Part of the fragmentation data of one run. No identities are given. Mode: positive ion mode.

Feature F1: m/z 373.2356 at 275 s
57.9340 (69), 69.0875 (77), 77.0797 (79), 88.8673 (84), 161.1086 (90), 168.9686 (112), 190.1226 (147), 239.0712 (94), 274.8177 (125), 305.2169 (92), 314.2377 (93), 355.2286 (106), 373.2353 (999)

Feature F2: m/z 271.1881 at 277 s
95.0854 (69), 119.0857 (37), 133.1012 (37), 142.0444 (40), 155.0854 (36), 168.0122 (39), 197.0780 (52), 201.9559 (37), 222.2367 (39), 226.1234 (46), 271.1889 (999)

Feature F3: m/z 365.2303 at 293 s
51.0156 (53), 55.0547 (58), 221.2502 (67), 365.2301 (999)

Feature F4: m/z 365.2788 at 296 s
126.0527 (999), 156.0906 (166), 240.2326 (624), 251.9428 (193), 257.1820 (223), 262.2136 (805), 270.2498 (162), 307.2733 (973)

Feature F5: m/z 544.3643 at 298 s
73.9040 (34), 79.9175 (40), 101.0597 (61), 246.1497 (66), 400.3466 (53), 408.2832 (77), 426.3017 (126), 544.3631 (999)

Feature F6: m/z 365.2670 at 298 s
82.0980 (62), 240.2343 (128), 365.2678 (999)

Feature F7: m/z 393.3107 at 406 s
114.8715 (43), 119.0857 (150), 159.1178 (108), 353.2472 (55), 393.3084 (999)

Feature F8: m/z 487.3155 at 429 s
53.9637 (34), 434.9198 (53), 487.3087 (999)

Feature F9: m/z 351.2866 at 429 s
123.0424 (71), 293.1371 (62), 351.2868 (999)

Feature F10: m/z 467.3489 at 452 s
64.9780 (48), 106.8765 (49), 193.1193 (50), 194.1579 (53), 262.9227 (61), 467.3509 (999)

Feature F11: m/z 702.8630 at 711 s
86.1139 (53), 90.9766 (382), 158.9643 (528), 226.9516 (999), 362.9238 (91), 386.1734 (66)

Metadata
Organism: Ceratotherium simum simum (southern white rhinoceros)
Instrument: Q Exactive
Preparation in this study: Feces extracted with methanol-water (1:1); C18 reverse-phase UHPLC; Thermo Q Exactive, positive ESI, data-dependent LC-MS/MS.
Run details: method: C18 reverse phase, positive ESI, Q Exactive; extract: methanol-water (1:1); sex: female; material: feces; health: healthy
Project: SD Zoo - Rhino fecal samples 2019
